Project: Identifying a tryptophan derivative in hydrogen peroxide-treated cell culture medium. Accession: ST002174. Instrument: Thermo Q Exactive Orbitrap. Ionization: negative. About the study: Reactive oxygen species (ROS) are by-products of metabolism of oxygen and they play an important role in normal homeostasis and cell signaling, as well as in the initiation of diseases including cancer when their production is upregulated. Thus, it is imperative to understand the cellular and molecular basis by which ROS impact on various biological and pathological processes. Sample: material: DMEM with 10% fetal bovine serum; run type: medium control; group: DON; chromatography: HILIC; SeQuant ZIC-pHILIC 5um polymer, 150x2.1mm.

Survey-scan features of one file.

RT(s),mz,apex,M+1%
613,406.903,7.7e4,-
613,284.049,6.8e4,-
613,248.054,6.8e4,-
613,234.921,5.4e4,-
613,280.019,5.0e4,-
613,259.921,4.5e4,-
613,334.913,3.9e4,-
613,138.875,3.8e4,-
613,440.873,3.6e4,-
613,202.828,3.5e4,-
613,306.077,3.5e4,-
613,380.906,3.2e4,-
613,154.880,3.1e4,-
613,434.893,3.0e4,-
613,414.876,3.0e4,-
613,262.784,2.8e4,-
613,138.859,2.7e4,-
613,206.822,2.7e4,-
613,313.040,2.5e4,-
613,218.067,2.5e4,-
613,374.027,2.4e4,-
613,207.029,2.4e4,-
615,276.932,1.9e5,-
615,87.008,6.2e4,-
615,275.935,5.1e4,-
615,204.825,5.0e4,-
615,136.876,4.3e4,-
615,307.074,3.7e4,-
615,216.045,3.6e4,-
615,96.959,3.0e4,-
615,175.072,2.9e4,-
616,146.866,2.3e5,-
616,132.885,2.3e5,10
616,246.057,2.1e5,-
616,148.863,7.2e4,-
616,191.067,6.6e4,-
616,122.071,2.6e4,-
616,278.928,2.4e4,-
618,144.869,2.3e5,-
618,412.073,8.2e4,-
619,129.892,7.4e4,-
619,234.931,7.1e4,-
619,131.889,6.2e4,-
620,252.941,2.1e5,-
620,108.901,6.7e4,-
620,200.931,5.1e4,-
620,170.045,4.0e4,-
620,132.945,3.3e4,-
620,236.928,3.2e4,-
622,254.938,9.2e4,-
622,197.957,6.9e4,-
622,346.891,6.5e4,-
622,253.941,3.4e4,-
622,196.064,3.3e4,-
622,199.953,3.3e4,-
622,202.928,2.6e4,-
623,251.945,5.6e4,-
623,348.888,3.5e4,-
626,131.035,1.3e5,-
626,175.061,4.3e4,-
628,282.034,5.5e4,-
628,96.916,3.9e4,-
628,193.014,3.1e4,-
628,360.011,2.4e4,-
629,275.054,9.4e4,-
629,196.064,3.7e4,-
631,110.925,6.6e4,-
631,158.039,3.0e4,-
633,78.918,7.1e4,-
633,231.953,4.2e4,-
633,321.039,4.0e4,-
633,277.051,3.3e4,-
634,350.031,1.6e5,-
634,346.056,1.5e5,-
634,91.966,7.8e4,-
634,156.042,7.4e4,-
634,231.098,4.3e4,-
634,153.048,3.9e4,-
634,228.064,3.8e4,-
634,97.020,3.4e4,-
634,101.805,2.6e4,-
634,405.992,2.6e4,-
634,72.953,2.4e4,-
636,462.990,2.0e5,-
636,106.922,1.6e5,-
636,216.971,1.6e5,-
636,305.977,1.5e5,-
636,126.903,1.3e5,-
636,125.000,1.2e5,-
636,352.028,1.1e5,-
636,127.942,9.8e4,-
636,78.958,9.7e4,-
636,466.984,7.7e4,-
636,293.977,6.1e4,-
636,330.481,6.0e4,-
636,112.962,5.9e4,-
636,328.484,5.6e4,-
636,806.280,5.6e4,-
636,513.996,5.4e4,-
636,99.019,4.8e4,-
636,181.026,4.8e4,-
636,178.949,4.5e4,-
636,307.974,4.3e4,-
636,70.934,4.3e4,-
636,72.931,3.6e4,-
636,381.052,3.0e4,-
636,323.036,2.9e4,-
636,419.515,2.6e4,-
638,108.919,1.7e5,-
638,354.986,1.5e5,-
638,472.136,1.5e5,-
638,199.970,1.4e5,-
638,168.042,1.4e5,-
638,226.048,1.2e5,-
638,252.973,1.2e5,-
638,409.986,9.3e4,-
638,358.980,8.5e4,-
638,347.053,8.4e4,-
638,407.989,8.3e4,-
638,100.970,7.4e4,-
638,317.112,7.4e4,-
638,294.160,7.4e4,-
638,458.996,6.3e4,-
638,517.990,5.9e4,-
638,95.985,5.5e4,-
638,241.072,5.4e4,-
638,70.956,5.3e4,-
638,114.752,4.7e4,-
638,176.952,4.5e4,-
638,164.892,4.4e4,-
638,370.089,4.2e4,-
638,327.486,4.0e4,-
638,355.984,3.9e4,-
638,233.043,3.8e4,-
638,279.343,3.5e4,-
638,186.998,3.4e4,-
638,100.564,3.1e4,-
638,281.027,2.9e4,-
638,383.050,2.8e4,-
638,78.294,2.7e4,-
638,233.949,2.5e4,-
639,299.986,2.2e5,-
639,217.088,2.0e5,-
639,356.983,2.0e5,-
639,460.993,1.7e5,-
639,464.987,1.6e5,-
639,291.984,1.5e5,-
639,98.984,1.4e5,-
639,329.483,9.9e4,-
639,152.995,9.8e4,-
639,515.993,8.9e4,-
639,474.133,6.2e4,-
639,347.075,6.2e4,-
639,204.030,6.0e4,-
639,320.039,6.0e4,-
639,352.989,5.1e4,-
639,197.038,4.5e4,-
639,171.832,4.5e4,-
639,214.859,4.3e4,-
639,519.988,4.1e4,-
639,628.519,3.9e4,-
639,319.092,3.9e4,-
639,79.155,3.5e4,-
639,113.984,3.2e4,-
639,436.160,3.0e4,-
639,117.041,2.9e4,-
639,468.981,2.5e4,-
639,413.981,2.5e4,-
639,357.982,2.5e4,-
641,316.115,2.2e5,18
641,292.165,1.6e5,-
641,130.050,1.5e5,-
641,218.035,7.8e4,-
641,242.013,7.7e4,-
641,411.983,7.0e4,-
641,99.008,6.4e4,-
641,218.040,5.7e4,-
641,112.963,5.2e4,-
641,110.916,5.2e4,-
641,105.018,5.2e4,-
641,216.093,4.1e4,-
641,129.038,3.9e4,-
641,607.135,3.9e4,-
641,72.992,3.7e4,-
641,70.956,3.7e4,-
641,905.074,3.5e4,-
641,396.046,3.0e4,-
641,205.084,2.9e4,-
641,133.887,2.8e4,-
641,114.754,2.6e4,-
641,622.995,2.5e4,-
642,165.040,1.6e5,-
642,157.050,1.2e5,-
642,103.998,1.1e5,-
642,307.115,9.3e4,-
642,128.900,8.9e4,-
642,264.122,6.3e4,-
642,213.062,4.1e4,-
642,353.543,3.7e4,-
642,112.998,3.7e4,-
